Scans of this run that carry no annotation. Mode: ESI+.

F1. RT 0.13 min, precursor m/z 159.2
strong (>30%): 129.9
medium (5-30%): 91.8 130.8 131.9
weak (<5%): 141.0

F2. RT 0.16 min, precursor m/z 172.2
strong (>30%): 143.0 144.0 145.0 154.0 154.9
medium (5-30%): 69.9 98.9 125.9 127.9 129.0 130.0 130.9 146.0 153.0

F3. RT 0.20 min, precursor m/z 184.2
strong (>30%): 85.8
medium (5-30%): 59.8 86.8 124.8 155.9
weak (<5%): 165.9

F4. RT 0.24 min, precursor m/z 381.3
strong (>30%): 200.9 219.0 321.0 362.2 363.1 364.1 372.3
medium (5-30%): 299.1 322.1 337.0 338.1 344.6 353.2 371.6

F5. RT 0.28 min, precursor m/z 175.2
strong (>30%): 145.9 146.9 157.9
medium (5-30%): 59.8 129.9 132.8 147.9 156.9 159.0
weak (<5%): 115.9 118.9

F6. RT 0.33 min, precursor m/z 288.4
strong (>30%): 158.9 161.9 174.9 270.1 271.1
medium (5-30%): 143.9 159.9 163.0 171.9 176.0 188.1 260.2 269.1 272.1

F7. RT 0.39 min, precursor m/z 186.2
strong (>30%): 86.9 156.9 157.9 159.0 167.9 168.9
medium (5-30%): 85.9 129.0 141.0 143.0 167.0 170.0 175.9 176.8

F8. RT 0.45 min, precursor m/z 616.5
strong (>30%): 557.2 558.2
medium (5-30%): 543.2 555.1 556.1 571.1 585.0 587.0 597.2 598.2 599.3 601.2
weak (<5%): 544.3 606.7

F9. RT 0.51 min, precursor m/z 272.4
strong (>30%): 158.9 159.9 171.9 254.0 255.0 256.0 262.7
medium (5-30%): 173.0 186.1 190.9 242.0 244.0 253.1 263.4

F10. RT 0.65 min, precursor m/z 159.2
strong (>30%): 129.9
medium (5-30%): 91.8 98.7 130.9 131.9 140.8
weak (<5%): 114.9 139.8 141.9

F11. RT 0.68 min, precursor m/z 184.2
strong (>30%): 85.8
medium (5-30%): 59.8 86.8 124.8 128.9 154.9 155.9 156.9 165.9 166.9 168.0
weak (<5%): 154.0 164.9 174.2

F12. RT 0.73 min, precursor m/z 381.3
strong (>30%): 362.1 363.0 364.1 371.1 372.0 372.8
medium (5-30%): 320.9 350.0 351.0 351.9 360.3 366.1 366.8 374.9

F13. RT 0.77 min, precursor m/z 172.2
strong (>30%): 143.0 143.9 145.0 153.9 154.9
medium (5-30%): 110.9 112.9 129.0 131.0 146.0 153.0 156.0 161.8 162.8

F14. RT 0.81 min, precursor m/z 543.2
strong (>30%): 381.0 483.0 511.9 513.1 519.8 522.0 523.8 524.5 525.3 526.2 527.0 528.2 533.0 533.9

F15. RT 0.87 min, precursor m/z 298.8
strong (>30%): 158.9 171.9 280.0 281.0 288.8
medium (5-30%): 160.0 173.0 186.0 256.1 270.1 282.2 289.6 290.7 298.8

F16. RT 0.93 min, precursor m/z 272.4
strong (>30%): 159.0 172.0 254.0
medium (5-30%): 159.9 173.0 186.0 191.0 242.0 244.0 255.0 256.0 257.0 263.1 263.7

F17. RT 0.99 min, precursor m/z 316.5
strong (>30%): 298.2 299.2
medium (5-30%): 227.2 245.1 297.2 300.2 306.6 307.1 307.6 308.3
weak (<5%): 162.0 171.0 204.1 286.2

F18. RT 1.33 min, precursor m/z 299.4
strong (>30%): 158.9 171.9 281.0 282.1 289.5 290.3
medium (5-30%): 160.0 173.0 185.9 256.1 271.1 272.1 280.0 291.3

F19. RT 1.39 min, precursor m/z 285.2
strong (>30%): 268.9
medium (5-30%): 159.9 161.9 172.0 174.0 188.0 266.1 267.0 268.1
weak (<5%): 145.9 158.9 186.1 256.0 275.8

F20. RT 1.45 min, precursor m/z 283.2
strong (>30%): 264.1 265.0 266.0 267.0
medium (5-30%): 238.1 253.0 254.0 255.1 268.0 269.1 273.0 273.8 274.8 282.9

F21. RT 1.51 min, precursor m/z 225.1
strong (>30%): 208.9 210.9
medium (5-30%): 196.0 197.0 206.0 206.9 208.0
weak (<5%): 198.0 210.0 216.3

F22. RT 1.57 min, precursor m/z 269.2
strong (>30%): 172.0 251.0 252.0 252.9
medium (5-30%): 158.9 160.0 184.0 184.9 186.0 240.0 250.0 253.9 254.8 260.8

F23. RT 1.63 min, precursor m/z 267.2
strong (>30%): 149.8 249.0 250.0 250.9
medium (5-30%): 224.0 239.0 248.1 251.9 252.9 253.9 257.8 267.0
weak (<5%): 238.0 257.0

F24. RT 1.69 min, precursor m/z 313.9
strong (>30%): 296.2
medium (5-30%): 162.0 172.0 174.1 253.0 268.1 269.0 283.0 283.8 286.1 295.0 297.3 304.0 304.9

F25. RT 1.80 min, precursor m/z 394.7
strong (>30%): 134.0 322.2 323.2
medium (5-30%): 324.3 333.9 334.8 364.0 364.9 373.9 375.8 377.2 384.5 385.0 386.4

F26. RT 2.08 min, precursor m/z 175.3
strong (>30%): 145.9 146.9 157.9
medium (5-30%): 132.9 147.9 156.9 158.9
weak (<5%): 118.9

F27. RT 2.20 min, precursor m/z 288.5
strong (>30%): 158.9 161.9 174.9 270.1
medium (5-30%): 144.0 160.0 162.9 172.1 176.0 269.0 271.1 272.0 278.6 279.4

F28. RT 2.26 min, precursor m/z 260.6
strong (>30%): 159.0 161.9 174.9 242.1 243.1
medium (5-30%): 143.9 163.0 172.0 176.0 200.8 230.9 232.1 239.8 252.0

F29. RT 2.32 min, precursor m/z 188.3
strong (>30%): 142.9 146.0 159.0 160.0 161.0 169.9 171.0
medium (5-30%): 128.9 132.0 142.0 147.0 172.0 174.0 178.8

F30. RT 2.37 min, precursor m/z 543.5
strong (>30%): 363.0 381.0 483.0 525.2
medium (5-30%): 382.1 484.0 512.0 512.8 513.6 522.0 524.1 526.2 533.2 534.0

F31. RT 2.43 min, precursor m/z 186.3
strong (>30%): 129.0 157.9 159.0 168.0 169.0
medium (5-30%): 69.8 85.9 141.0 143.0 144.0 157.0 170.0 171.0 176.9

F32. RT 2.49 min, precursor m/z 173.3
strong (>30%): 145.9 154.8
medium (5-30%): 98.9 128.0 131.0 144.0 144.9 156.0 164.0
weak (<5%): 69.9 129.0 157.0 164.9

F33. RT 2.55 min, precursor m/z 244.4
strong (>30%): 158.9 226.0 227.0
medium (5-30%): 154.9 160.0 167.0 172.0 173.0 183.9 184.9 197.0 214.9 223.8 235.9

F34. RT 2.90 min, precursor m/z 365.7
strong (>30%): 184.9 202.9 305.0 347.1
medium (5-30%): 203.9 306.0 335.1 348.0
weak (<5%): 275.1 321.0 335.7 336.3 355.9

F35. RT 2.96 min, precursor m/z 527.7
strong (>30%): 347.1 365.1 467.1
medium (5-30%): 348.0 366.1 407.1 468.1 497.2 509.2 510.2
weak (<5%): 496.6 498.0 508.2 511.3

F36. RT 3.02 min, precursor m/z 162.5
strong (>30%): 143.9 144.9
medium (5-30%): 106.9 119.9 121.0 134.0 135.0
weak (<5%): 83.9

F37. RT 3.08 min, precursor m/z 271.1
strong (>30%): 159.0 172.0
medium (5-30%): 159.9 173.0 185.0 186.0 190.9 200.0 242.0 252.0 252.9 253.9 254.9 263.0

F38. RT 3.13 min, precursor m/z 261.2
strong (>30%): 158.9 161.9 174.9 243.0
medium (5-30%): 143.9 163.0 172.1 176.0 200.9 230.9 239.7 242.1 244.1
weak (<5%): 252.0

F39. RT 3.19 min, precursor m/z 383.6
strong (>30%): 203.0 270.1 323.0 339.1 352.9 353.6 354.3 361.8 364.1 365.1 366.1 373.4 374.2 375.4

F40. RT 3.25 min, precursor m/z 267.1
strong (>30%): 249.0 250.9
medium (5-30%): 149.8 248.1 249.9 251.9 252.8 253.9 266.9
weak (<5%): 184.0 238.1

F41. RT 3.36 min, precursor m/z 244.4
strong (>30%): 158.9 226.0 226.9
medium (5-30%): 143.0 155.0 160.0 172.0 173.0 184.0 185.0 197.0 215.0 217.1 223.9

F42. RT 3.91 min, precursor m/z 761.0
strong (>30%): 589.4 602.9 604.0 700.1 742.3 743.3
medium (5-30%): 619.5 663.0 663.7 700.6 701.1 717.4 730.2 730.9

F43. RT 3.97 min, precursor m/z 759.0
strong (>30%): 603.0 677.2 714.4 740.3 741.4
medium (5-30%): 587.1 587.7 596.3 668.2 668.9 678.0 698.4 715.4 728.4

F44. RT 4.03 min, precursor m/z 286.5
strong (>30%): 269.9 270.9
medium (5-30%): 146.0 159.0 159.9 162.0 172.1 173.9 175.0 188.1 202.1 256.0 268.1 269.0

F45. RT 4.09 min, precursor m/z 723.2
strong (>30%): 381.1
medium (5-30%): 552.2 603.1 625.2 632.1 633.1 661.8 662.9 682.9 692.6 704.1 704.8 705.4 706.3

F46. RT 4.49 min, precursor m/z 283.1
strong (>30%): 253.0 264.9 266.0 266.9
medium (5-30%): 253.8 261.1 264.0 267.9 268.9 273.1 273.9
weak (<5%): 252.1 274.6 282.8

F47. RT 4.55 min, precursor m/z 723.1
strong (>30%): 381.0 704.1 705.3
medium (5-30%): 551.0 603.1 633.1 662.1 663.1 678.3 680.3 691.8 692.6 693.3 706.3

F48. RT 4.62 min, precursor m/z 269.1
strong (>30%): 252.0 252.9 253.9
medium (5-30%): 159.0 160.0 171.9 185.0 186.1 250.0 251.0 254.9 255.9
weak (<5%): 241.0 269.0

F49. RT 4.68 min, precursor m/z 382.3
strong (>30%): 201.0 218.9 321.0 337.2 345.1 351.0 351.9 363.1 364.0 365.2 372.2 373.0
medium (5-30%): 321.6 353.1

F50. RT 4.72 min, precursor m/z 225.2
strong (>30%): 208.9 210.9
medium (5-30%): 206.9 208.0
weak (<5%): 197.0 206.0 209.9

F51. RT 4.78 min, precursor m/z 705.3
strong (>30%): 533.2 543.1 645.1
medium (5-30%): 525.1 533.9 544.2 644.0 673.6 674.2 675.1 676.0 686.0 687.2 688.1

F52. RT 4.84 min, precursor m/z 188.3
strong (>30%): 143.0 146.0 147.0 159.0 159.9 161.0 170.0 171.0
medium (5-30%): 128.9 132.0 142.0 145.0 173.9 178.7

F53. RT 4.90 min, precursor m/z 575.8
strong (>30%): 237.2 265.1 485.0 515.0 554.1 557.2
medium (5-30%): 321.2 486.1 501.5 516.0 544.5 545.8 558.2 565.9

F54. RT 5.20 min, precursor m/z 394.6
strong (>30%): 133.9 322.2 323.2 334.0
medium (5-30%): 135.0 282.2 324.2 334.6 349.1 364.0 376.2 377.1 384.6 385.7

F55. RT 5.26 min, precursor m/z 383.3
strong (>30%): 202.9 270.2 323.1 352.1 352.9 353.7 361.3 364.2 365.2 366.3 373.9 374.7
medium (5-30%): 323.9 373.1

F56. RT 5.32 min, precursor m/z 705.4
strong (>30%): 525.2 533.0 543.2 645.1 686.3 687.3
medium (5-30%): 544.2 563.5 564.5 606.5 646.2 673.9 674.9 675.8

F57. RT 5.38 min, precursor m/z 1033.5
strong (>30%): 912.2 935.8 968.5 972.3 1002.3 1004.0 1010.7 1011.4 1013.9 1014.5 1015.4 1016.7 1017.5 1020.0

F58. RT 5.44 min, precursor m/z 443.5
strong (>30%): 272.0 353.1 362.1 413.0 434.0
medium (5-30%): 353.7 362.7 383.0 412.0 423.9 425.0 426.2 433.1 434.7

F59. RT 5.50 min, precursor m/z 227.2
strong (>30%): 168.9 208.9 210.9
medium (5-30%): 128.9 143.0 170.0 172.0 186.9 198.0 199.1 208.0 209.9 211.9 213.0

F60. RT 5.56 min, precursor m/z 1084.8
strong (>30%): 926.6 1004.5 1024.5 1050.2 1054.0 1058.6 1060.4 1061.5 1065.5 1066.0 1066.7 1068.1
medium (5-30%): 1045.0 1064.7

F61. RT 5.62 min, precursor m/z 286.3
strong (>30%): 268.1 269.9 270.9
medium (5-30%): 146.0 159.0 160.0 162.0 172.0 173.9 188.1 202.1 257.0 267.1 269.0

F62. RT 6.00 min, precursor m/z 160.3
strong (>30%): 71.9 130.9 131.9 133.0 142.0 143.0
medium (5-30%): 88.9 119.0 126.0 130.0 145.0 146.0 150.9 152.0

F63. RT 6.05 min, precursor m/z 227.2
strong (>30%): 168.9 208.9 210.9
medium (5-30%): 129.0 142.9 169.9 186.8 198.1 199.1 208.0 209.9 211.8 212.9 217.7

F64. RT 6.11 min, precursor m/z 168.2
strong (>30%): 69.9 108.9 126.9 139.0 140.0 141.0 150.0 150.9
medium (5-30%): 112.9 122.0 123.9 128.9 152.0 154.0

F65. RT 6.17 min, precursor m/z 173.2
strong (>30%): 145.9 154.9
medium (5-30%): 69.9 98.9 128.0 131.0 144.0 145.0 156.0
weak (<5%): 86.8 157.0 158.1 159.0 164.1

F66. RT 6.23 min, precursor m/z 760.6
strong (>30%): 588.7 602.9 604.0 700.0 741.2 742.3 743.3
medium (5-30%): 483.1 662.3 663.1 699.2 724.0 729.6 730.6

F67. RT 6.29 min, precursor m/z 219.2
strong (>30%): 158.9 200.1 201.0 201.9
medium (5-30%): 173.0 176.9 189.0 190.0 191.0 203.0 205.0 209.4 210.0 210.8

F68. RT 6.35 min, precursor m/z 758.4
strong (>30%): 515.1 587.0 596.2 668.1 677.2 697.3 698.2 699.1 713.1 714.3 728.1 739.3 740.3 741.3

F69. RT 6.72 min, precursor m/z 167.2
strong (>30%): 120.0 138.9 139.9 148.9
medium (5-30%): 94.9 108.9 109.9 122.0 124.0 126.9 138.0 149.9 156.9 157.9

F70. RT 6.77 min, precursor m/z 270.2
strong (>30%): 252.9 254.9
medium (5-30%): 159.0 172.0 173.0 185.1 186.1 241.0 251.1 252.1 253.9
weak (<5%): 160.0 255.9 256.9

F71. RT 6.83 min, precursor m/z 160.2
strong (>30%): 129.9 131.0 131.9 133.0
medium (5-30%): 71.9 89.0 92.0 105.0 119.0 126.0 142.0 143.0 145.1 151.9

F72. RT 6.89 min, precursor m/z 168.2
strong (>30%): 69.9 108.9 124.0 126.9 138.9 140.0 140.9 150.0 150.9
medium (5-30%): 95.0 112.9 122.0 138.0 149.0

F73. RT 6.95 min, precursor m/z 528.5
strong (>30%): 347.1 365.1 467.1
medium (5-30%): 348.0 366.1 468.2 497.2 509.2 510.2
weak (<5%): 367.1 407.1 437.3 469.2 511.3

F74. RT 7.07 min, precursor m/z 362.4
strong (>30%): 281.1 353.1
medium (5-30%): 272.0 272.7 281.7 332.2 344.1 345.1 352.4 353.7
weak (<5%): 282.2 302.1 303.0 331.4

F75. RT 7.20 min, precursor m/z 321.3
strong (>30%): 260.9
medium (5-30%): 134.0 251.1 262.0 276.1 278.6 290.9 292.0 302.2 303.0 304.1 312.0
weak (<5%): 311.1 313.0

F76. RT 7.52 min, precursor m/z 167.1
strong (>30%): 120.0 138.9 140.0 149.0
medium (5-30%): 108.9 109.9 124.0 125.0 126.9 138.0 148.0 149.9 156.8 157.8

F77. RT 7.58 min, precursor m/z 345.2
strong (>30%): 327.0
medium (5-30%): 263.1 264.0 264.8 285.0 314.1 315.0 326.2 328.1 329.2 335.0 335.9 336.8
weak (<5%): 284.0

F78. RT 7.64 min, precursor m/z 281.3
strong (>30%): 264.9 265.9
medium (5-30%): 199.9 251.0 263.0 264.0 272.1
weak (<5%): 267.0

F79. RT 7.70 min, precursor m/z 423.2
strong (>30%): 344.9 362.9 405.1
medium (5-30%): 261.0 303.0 333.0 378.2 380.6 392.1 392.9 404.1 406.2 413.0 413.8

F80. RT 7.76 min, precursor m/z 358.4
strong (>30%): 299.0 327.8 328.6 329.2 336.9 339.1 340.1 341.2 348.8 350.0
medium (5-30%): 313.2 327.1 342.3 344.4

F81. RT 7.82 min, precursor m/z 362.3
strong (>30%): 281.0 353.0
medium (5-30%): 272.0 281.6 332.0 332.9 343.1 344.1 345.1 352.2 353.7 354.3
weak (<5%): 282.2 303.0

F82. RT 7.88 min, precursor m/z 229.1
strong (>30%): 210.9
medium (5-30%): 170.0 170.9 172.0 200.0 201.1 209.9 212.0 212.9 228.9
weak (<5%): 169.0 186.1 202.1

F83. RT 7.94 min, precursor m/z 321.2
strong (>30%): 260.9 278.6
medium (5-30%): 260.4 261.9 276.1 290.9 292.0 302.1 303.1 304.1 311.1 312.1 313.3
weak (<5%): 311.6

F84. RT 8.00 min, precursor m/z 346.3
strong (>30%): 264.0 327.1 328.0 329.1
medium (5-30%): 257.1 264.6 291.2 315.3 316.0 316.6 324.1 324.8 336.1 337.2

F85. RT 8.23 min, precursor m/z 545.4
strong (>30%): 382.1 463.2 484.2 485.1 486.0 514.0 515.3 526.2 527.2 528.1
medium (5-30%): 383.0 499.9 514.7 516.1

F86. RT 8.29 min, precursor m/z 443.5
strong (>30%): 272.1 353.1 362.0 413.1 434.1
medium (5-30%): 353.9 362.8 383.0 399.1 413.8 424.2 425.1 426.2 434.9

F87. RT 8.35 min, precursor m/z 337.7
strong (>30%): 277.0 307.2 308.1 319.1 320.1 323.0 328.1
medium (5-30%): 175.0 260.9 316.0 321.0 324.4 327.6 329.0

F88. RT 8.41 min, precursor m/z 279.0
strong (>30%): 218.9 260.0 261.1 262.1 270.0
medium (5-30%): 177.0 201.0 248.1 248.9 250.3 251.2 256.8 269.1 271.1

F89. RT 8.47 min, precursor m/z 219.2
strong (>30%): 158.9 200.9 202.0
medium (5-30%): 174.0 176.0 176.9 189.0 190.0 191.1 192.0 200.1 209.8 210.8 218.9

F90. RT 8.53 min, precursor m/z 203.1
strong (>30%): 142.9 174.0 175.0 184.1 185.0
medium (5-30%): 147.0 159.0 160.0 171.9 172.9 176.0 180.8 186.0 187.0

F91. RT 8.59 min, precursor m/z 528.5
strong (>30%): 347.1 365.1 467.1
medium (5-30%): 348.0 366.1 468.1 509.1 510.2
weak (<5%): 305.1 367.2 469.1 497.1 498.4 511.2

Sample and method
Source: Rothia mucilaginosa
Mass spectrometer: LTQ FT
Method: flow-probe liquid microjunction sampling, LTQ FT, MS1
Material: microbial culture
Project: 40 Microbial Strains Worldwide Real-Time Metabolomics Using Flow-Probe Raw Thermo Files
MassIVE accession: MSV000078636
